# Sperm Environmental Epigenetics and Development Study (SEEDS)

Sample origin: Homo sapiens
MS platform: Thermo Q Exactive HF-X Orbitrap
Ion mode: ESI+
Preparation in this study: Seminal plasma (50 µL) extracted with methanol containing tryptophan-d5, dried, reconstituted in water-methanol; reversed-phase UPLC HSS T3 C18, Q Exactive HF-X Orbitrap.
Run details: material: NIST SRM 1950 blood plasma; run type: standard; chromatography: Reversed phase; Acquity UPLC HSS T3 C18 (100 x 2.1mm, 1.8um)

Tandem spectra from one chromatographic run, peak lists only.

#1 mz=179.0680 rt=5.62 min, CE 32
strong (>30%): 84.960 132.959 133.017 161.012 179.067
medium (5-30%): 72.937 90.948 102.970 104.964 104.985 116.964 118.943 132.980 165.051

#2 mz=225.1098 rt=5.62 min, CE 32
strong (>30%): 225.111
medium (5-30%): 84.960 130.983 144.998 183.014 207.030 209.033 210.949 211.008 211.048
weak (<5%): 69.070 157.017 188.163

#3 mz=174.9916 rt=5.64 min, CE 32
strong (>30%): 161.011
medium (5-30%): 82.942 84.960 98.960 100.953 100.991 132.979 143.000 146.996
weak (<5%): 128.985 142.949 158.994

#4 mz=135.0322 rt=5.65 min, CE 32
strong (>30%): 84.960
medium (5-30%): 87.100 91.940 104.948
weak (<5%): 106.964

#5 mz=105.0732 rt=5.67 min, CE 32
strong (>30%): 72.937 90.948
medium (5-30%): 56.943 73.047 86.953 91.057 102.948 105.070

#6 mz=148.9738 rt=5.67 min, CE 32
strong (>30%): 84.960
medium (5-30%): 106.992 111.023 121.008 121.028

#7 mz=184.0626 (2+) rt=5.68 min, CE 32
strong (>30%): 91.054 152.036 161.042 203.034
medium (5-30%): 124.008 138.039 138.531 140.002 142.018 147.536 152.528 158.013 161.537 170.046

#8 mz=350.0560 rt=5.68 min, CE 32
strong (>30%): 274.040
medium (5-30%): 155.973 165.972 260.078 276.056 278.092
weak (<5%): 55.935 128.987 208.005

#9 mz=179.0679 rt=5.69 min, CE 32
strong (>30%): 84.960 132.959 161.012 179.066
medium (5-30%): 72.938 90.947 102.970 104.963 116.962 118.943 132.980 133.017 136.954 150.968

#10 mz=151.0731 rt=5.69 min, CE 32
strong (>30%): 72.937 88.968 104.963
medium (5-30%): 56.943 74.953 86.953 88.932 90.948 100.932 102.948 118.943 118.979 122.974 132.958

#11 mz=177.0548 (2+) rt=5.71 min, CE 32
strong (>30%): 84.960
medium (5-30%): 72.937 90.948 98.987 100.958 102.971 114.984 130.979 131.002 132.995 144.995 148.990 158.974 163.002

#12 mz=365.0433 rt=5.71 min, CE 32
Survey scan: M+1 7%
strong (>30%): 234.022 275.048 307.037
medium (5-30%): 273.035 293.058 319.032 336.926

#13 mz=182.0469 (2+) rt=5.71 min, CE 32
strong (>30%): 89.940 90.948 102.948 105.935 149.961
medium (5-30%): 55.935 71.929 72.937 104.964 107.951 117.934 119.951 123.945 167.972

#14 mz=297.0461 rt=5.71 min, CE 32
strong (>30%): 265.020 266.994 281.052 283.031 297.046
medium (5-30%): 73.047 91.057 225.043 248.990 285.047
weak (<5%): 280.985

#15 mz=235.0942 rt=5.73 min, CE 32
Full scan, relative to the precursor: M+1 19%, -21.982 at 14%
strong (>30%): 235.093
medium (5-30%): 84.960 190.971 220.985
weak (<5%): 93.973 202.977

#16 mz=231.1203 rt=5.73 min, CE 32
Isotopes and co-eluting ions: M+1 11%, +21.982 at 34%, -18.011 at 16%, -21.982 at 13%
strong (>30%): 231.121
medium (5-30%): 84.960 183.912 217.033
weak (<5%): 136.906 144.998 174.900 185.007 192.911 198.988 199.023 201.923 203.020 217.954

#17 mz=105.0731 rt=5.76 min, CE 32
strong (>30%): 72.937 90.948
medium (5-30%): 56.942 73.047 86.953 91.058 102.948 105.070
weak (<5%): 55.935

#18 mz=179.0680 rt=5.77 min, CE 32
strong (>30%): 84.960 161.012
medium (5-30%): 72.937 90.948 102.970 104.963 104.984 116.962 118.943 132.959 132.980 133.017 150.969 179.066

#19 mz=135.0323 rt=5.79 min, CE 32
strong (>30%): 84.960
medium (5-30%): 87.100 91.940 104.949
weak (<5%): 58.943 106.964

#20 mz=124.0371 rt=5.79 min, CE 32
strong (>30%): 111.023 124.039
medium (5-30%): 92.901 93.013 96.042 97.007 112.039
weak (<5%): 55.958 59.930 75.985 78.996 81.069 95.048 109.965

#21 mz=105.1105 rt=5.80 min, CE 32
strong (>30%): 72.937 90.948 105.111
medium (5-30%): 56.943 73.047 86.953 91.058 102.948
weak (<5%): 55.935

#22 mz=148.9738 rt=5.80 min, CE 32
strong (>30%): 84.960
medium (5-30%): 93.014 100.948 106.992 111.025 121.009 121.028

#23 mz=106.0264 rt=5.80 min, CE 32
strong (>30%): 55.935 58.943 60.045 70.065 73.938 88.076 88.953 92.948
medium (5-30%): 74.048

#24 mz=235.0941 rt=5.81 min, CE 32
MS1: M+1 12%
strong (>30%): 235.093
medium (5-30%): 84.959 220.984
weak (<5%): 97.930 100.993 144.886 179.108 202.979 204.985 207.054 220.907

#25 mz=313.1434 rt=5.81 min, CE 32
strong (>30%): 299.061
medium (5-30%): 91.055 149.024 265.022 281.052 283.030 297.048

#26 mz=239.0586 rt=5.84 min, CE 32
strong (>30%): 225.043
medium (5-30%): 73.047 75.044 84.959 176.949 194.956 207.031 209.065 211.025 224.924 224.966 227.023 227.069 235.855

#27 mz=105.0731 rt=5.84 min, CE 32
strong (>30%): 72.937 90.948
medium (5-30%): 56.943 73.047 86.953 91.058 102.948 105.070

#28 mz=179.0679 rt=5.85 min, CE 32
strong (>30%): 84.960 132.958 161.012 179.066
medium (5-30%): 72.937 90.948 104.963 104.984 115.007 116.963 118.943 132.979 133.017 150.967

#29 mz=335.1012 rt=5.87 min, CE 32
strong (>30%): 85.943 233.070 303.140
medium (5-30%): 163.028 177.046 207.056

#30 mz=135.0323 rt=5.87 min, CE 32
strong (>30%): 84.960
medium (5-30%): 58.943 87.100 91.941 104.948 106.964

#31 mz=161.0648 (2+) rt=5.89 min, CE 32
strong (>30%): 84.960 139.052 161.064
medium (5-30%): 56.965 96.938 103.939 114.948 115.007 117.038 118.955 132.956 133.017 146.969 159.014

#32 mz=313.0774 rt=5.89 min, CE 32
strong (>30%): 299.061
medium (5-30%): 91.054 149.023 265.021 281.050 283.030 297.047
weak (<5%): 266.999

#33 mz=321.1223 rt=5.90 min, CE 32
strong (>30%): 233.070 277.095 321.124
medium (5-30%): 145.017 163.028 189.044 207.054 251.079 259.088 303.138
weak (<5%): 100.991 118.973 192.903 306.913

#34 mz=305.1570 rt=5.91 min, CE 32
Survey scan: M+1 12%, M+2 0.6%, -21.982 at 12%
strong (>30%): 305.157
weak (<5%): 218.868

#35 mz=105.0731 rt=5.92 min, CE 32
strong (>30%): 72.937 90.948
medium (5-30%): 56.943 73.047 86.953 91.057 102.948 105.070
weak (<5%): 74.953

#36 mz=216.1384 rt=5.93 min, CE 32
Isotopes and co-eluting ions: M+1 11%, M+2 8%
strong (>30%): 216.139
medium (5-30%): 99.081 186.970 189.022 202.964 203.012
weak (<5%): 142.978 154.998 160.917 174.933 185.005 185.905 200.110 201.116

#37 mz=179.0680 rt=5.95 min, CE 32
strong (>30%): 84.960 132.958 133.018 161.012 179.066
medium (5-30%): 72.937 90.948 102.970 104.963 104.985 116.963 118.943 132.979 150.969

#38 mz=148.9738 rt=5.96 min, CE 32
strong (>30%): 84.960
medium (5-30%): 93.013 106.992 111.023 121.009 121.027

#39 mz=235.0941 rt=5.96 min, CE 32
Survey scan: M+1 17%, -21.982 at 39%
strong (>30%): 235.093
medium (5-30%): 84.960 90.037 163.027 174.900 188.968 189.786 190.968 204.983 207.057 208.815 217.083 220.904 220.983

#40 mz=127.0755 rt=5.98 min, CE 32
strong (>30%): 113.019
medium (5-30%): 80.993 84.081 95.009 99.003
weak (<5%): 81.069 109.026 109.064 111.022

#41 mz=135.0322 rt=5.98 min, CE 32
strong (>30%): 84.960
medium (5-30%): 58.943 87.100 104.948 106.964
weak (<5%): 91.941

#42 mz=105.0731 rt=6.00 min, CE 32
strong (>30%): 72.937 90.948
medium (5-30%): 56.942 73.047 86.954 91.057 102.948 105.070

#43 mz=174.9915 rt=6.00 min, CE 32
strong (>30%): 161.010
medium (5-30%): 82.942 84.960 98.960 100.991 118.964 132.979 146.996 158.992
weak (<5%): 128.983 143.000

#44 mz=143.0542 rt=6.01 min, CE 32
strong (>30%): 69.033 82.933 84.943 84.960 92.950 97.065 98.959 115.087 118.954 125.023

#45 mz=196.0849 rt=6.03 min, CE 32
strong (>30%): 105.935 139.070 149.961
medium (5-30%): 55.935 71.930 72.937 89.940 117.935 118.942 119.950 131.950 138.067 163.977 167.972

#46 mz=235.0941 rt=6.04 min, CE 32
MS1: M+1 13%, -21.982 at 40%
strong (>30%): 235.094
medium (5-30%): 56.965 84.959 129.025 171.033 189.006 189.045 191.968 202.976 207.053 217.039 217.084 220.906 220.984

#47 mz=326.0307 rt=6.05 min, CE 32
strong (>30%): 194.082
medium (5-30%): 116.947 181.803 222.201

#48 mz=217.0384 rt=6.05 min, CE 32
strong (>30%): 99.081 185.005 186.969 189.021 202.964 203.016
medium (5-30%): 70.958 84.960 144.998 154.995 160.917 174.933 175.904 199.025

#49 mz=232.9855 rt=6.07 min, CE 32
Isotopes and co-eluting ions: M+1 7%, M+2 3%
strong (>30%): 153.029 232.986
medium (5-30%): 125.936
weak (<5%): 201.045

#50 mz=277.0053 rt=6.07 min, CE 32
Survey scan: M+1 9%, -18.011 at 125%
strong (>30%): 163.007 181.017 244.979 262.989
medium (5-30%): 56.965 147.983 165.995 199.028 277.003
weak (<5%): 218.869 226.970

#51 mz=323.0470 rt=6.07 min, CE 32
strong (>30%): 163.006 181.018 262.990 280.999
medium (5-30%): 190.872 197.040 199.028 208.884 218.869 220.883 229.065 244.979 258.992 277.001

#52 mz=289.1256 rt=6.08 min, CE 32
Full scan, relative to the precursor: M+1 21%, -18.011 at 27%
strong (>30%): 289.126
medium (5-30%): 53.064 80.006 90.976 130.087 181.017 217.105 242.927

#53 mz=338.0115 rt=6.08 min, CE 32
strong (>30%): 194.002 212.014 275.976 291.971
medium (5-30%): 55.935 104.966 179.989 219.867 241.811 257.965 259.957 273.963

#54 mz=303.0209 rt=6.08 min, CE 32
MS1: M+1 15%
strong (>30%): 163.006 181.017 199.029 244.980 262.990
medium (5-30%): 56.965 115.008 133.018 151.026 165.996 196.991 239.062 270.917 288.929

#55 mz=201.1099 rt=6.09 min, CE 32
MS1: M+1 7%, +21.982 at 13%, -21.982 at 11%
strong (>30%): 173.049 201.110
medium (5-30%): 84.960 100.991 155.038 159.013 187.020 191.060
weak (<5%): 56.965 99.080 106.944 108.959 115.007 154.965

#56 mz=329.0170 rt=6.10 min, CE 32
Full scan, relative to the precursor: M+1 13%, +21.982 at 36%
strong (>30%): 98.984 232.994 235.046 251.002
medium (5-30%): 75.878 136.076 150.048 159.015 249.058 272.771 319.334

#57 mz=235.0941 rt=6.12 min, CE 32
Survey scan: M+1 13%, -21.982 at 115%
strong (>30%): 235.092
medium (5-30%): 84.959 138.070 153.028 188.969 189.045 190.970 202.898 204.986 207.055 217.083 220.904 220.987

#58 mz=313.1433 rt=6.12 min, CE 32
strong (>30%): 299.061
medium (5-30%): 91.054 149.024 281.050 283.031
weak (<5%): 265.022 266.999 297.043

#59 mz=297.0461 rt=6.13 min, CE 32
strong (>30%): 265.020 281.051 283.030 297.046
medium (5-30%): 73.047 91.057 225.043 248.986 266.993 285.045
weak (<5%): 208.882 282.958

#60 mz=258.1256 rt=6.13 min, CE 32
strong (>30%): 104.107 184.051 199.097 243.933
medium (5-30%): 84.959 125.000 163.006 181.019 183.911 201.921 202.912 203.940 218.868 229.927

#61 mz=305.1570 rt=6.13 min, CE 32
strong (>30%): 305.157
medium (5-30%): 194.001 202.875 218.870 220.885
weak (<5%): 203.880 212.013 259.142

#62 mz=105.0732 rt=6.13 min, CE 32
strong (>30%): 72.937 90.948
medium (5-30%): 56.942 73.047 86.953 91.058 102.947 105.070

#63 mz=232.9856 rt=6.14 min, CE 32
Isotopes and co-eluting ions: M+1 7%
strong (>30%): 84.960 153.029 173.049 201.047 205.010 219.024
medium (5-30%): 155.039 175.001 187.001 189.019 191.061 201.008 218.947 220.995

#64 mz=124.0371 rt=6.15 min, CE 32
strong (>30%): 111.023 124.039
medium (5-30%): 92.902 93.014 96.045 97.009 109.969 110.960 112.041
weak (<5%): 72.075 82.075 108.942

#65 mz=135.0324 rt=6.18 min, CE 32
strong (>30%): 84.960
medium (5-30%): 58.943 87.100 104.949 106.964
weak (<5%): 91.940

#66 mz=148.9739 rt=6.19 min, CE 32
strong (>30%): 84.960
medium (5-30%): 93.013 106.992 113.953 121.010 121.028

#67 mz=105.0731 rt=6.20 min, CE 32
strong (>30%): 72.937 90.948
medium (5-30%): 56.943 73.047 86.953 91.058 102.948 105.070

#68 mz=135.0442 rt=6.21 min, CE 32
strong (>30%): 84.960
medium (5-30%): 58.943 87.100 91.940 104.948 106.964 135.044
weak (<5%): 102.970 107.086

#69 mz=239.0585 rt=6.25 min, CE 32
strong (>30%): 225.043
medium (5-30%): 84.959 194.961 207.031 209.067 211.027 224.925 224.966 227.023 227.066
weak (<5%): 73.047 89.058 107.053 206.959

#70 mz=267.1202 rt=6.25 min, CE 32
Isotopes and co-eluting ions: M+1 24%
strong (>30%): 267.123
medium (5-30%): 209.078 224.932 252.973

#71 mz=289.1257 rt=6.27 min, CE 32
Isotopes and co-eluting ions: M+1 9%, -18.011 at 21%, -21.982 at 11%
strong (>30%): 289.126
weak (<5%): 89.100 90.977 91.072 220.933 242.925

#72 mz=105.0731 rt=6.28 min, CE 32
strong (>30%): 72.937 90.948
medium (5-30%): 56.942 73.047 86.953 91.058 102.948 105.070

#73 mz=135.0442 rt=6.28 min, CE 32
strong (>30%): 84.960
medium (5-30%): 58.943 87.100 91.940 104.948 106.964 135.044

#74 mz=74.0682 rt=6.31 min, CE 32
strong (>30%): 56.050 56.058 57.034 58.066 59.073
medium (5-30%): 57.045

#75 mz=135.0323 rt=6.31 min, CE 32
strong (>30%): 84.960
medium (5-30%): 87.100 91.941 104.948 106.964
weak (<5%): 58.943 102.970

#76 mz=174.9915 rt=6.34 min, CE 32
strong (>30%): 161.010
medium (5-30%): 82.942 84.960 98.960 118.964 132.979 146.995 158.991
weak (<5%): 142.950

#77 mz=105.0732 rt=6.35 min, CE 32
strong (>30%): 72.937 90.948
medium (5-30%): 56.942 73.047 86.953 91.057 102.948 105.070
weak (<5%): 79.054

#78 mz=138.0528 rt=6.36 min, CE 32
strong (>30%): 125.039 138.054
medium (5-30%): 88.953 93.071 96.045 110.060 111.025 111.044 114.969 121.029 121.102

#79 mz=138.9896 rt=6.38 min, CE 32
strong (>30%): 99.259

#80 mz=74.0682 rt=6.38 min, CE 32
strong (>30%): 56.050 56.058 57.034 58.065 59.073
medium (5-30%): 57.044

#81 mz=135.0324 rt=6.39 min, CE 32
strong (>30%): 84.960
medium (5-30%): 87.100 91.940 104.949 106.963
weak (<5%): 58.942 79.054

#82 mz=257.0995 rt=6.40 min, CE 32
strong (>30%): 242.929 257.099
medium (5-30%): 84.960 168.929 182.909 186.942 196.924 198.904 200.919 214.934 216.914 224.919 225.043
weak (<5%): 243.058

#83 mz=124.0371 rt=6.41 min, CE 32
strong (>30%): 111.023 124.039
medium (5-30%): 59.930 92.901 93.012 96.042 97.007 112.038
weak (<5%): 82.074 91.903 108.941 109.967 110.957 113.017

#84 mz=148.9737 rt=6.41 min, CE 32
strong (>30%): 84.960
medium (5-30%): 53.935 106.992 111.022 121.028

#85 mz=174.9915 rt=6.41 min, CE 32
strong (>30%): 161.010
medium (5-30%): 82.942 84.959 98.960 118.963 132.978 146.995 158.991

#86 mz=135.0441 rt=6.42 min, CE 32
strong (>30%): 84.960 135.044
medium (5-30%): 58.943 87.100 91.941 104.948
weak (<5%): 102.971 106.964

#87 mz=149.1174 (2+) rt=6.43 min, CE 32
strong (>30%): 84.960
medium (5-30%): 57.506 80.870 93.012 106.991 121.005 121.026 204.064

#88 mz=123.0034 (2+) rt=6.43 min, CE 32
strong (>30%): 81.070 90.903 95.049 106.944 108.959 113.019
medium (5-30%): 60.938 67.054 79.054 90.948 93.936 95.086 99.003 111.023

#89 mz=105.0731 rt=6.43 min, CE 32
strong (>30%): 72.937 90.948
medium (5-30%): 56.943 73.047 86.954 91.058 102.948 105.070
weak (<5%): 79.055

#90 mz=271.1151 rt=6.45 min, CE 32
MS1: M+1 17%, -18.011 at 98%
strong (>30%): 84.960 182.908 200.916 228.913 256.907 271.114
medium (5-30%): 51.895 66.973 86.097 96.061 197.078 201.918 212.903 257.909

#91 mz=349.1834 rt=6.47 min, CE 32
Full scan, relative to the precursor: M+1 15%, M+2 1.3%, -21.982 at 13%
strong (>30%): 349.183
weak (<5%): 348.984 349.338 349.385
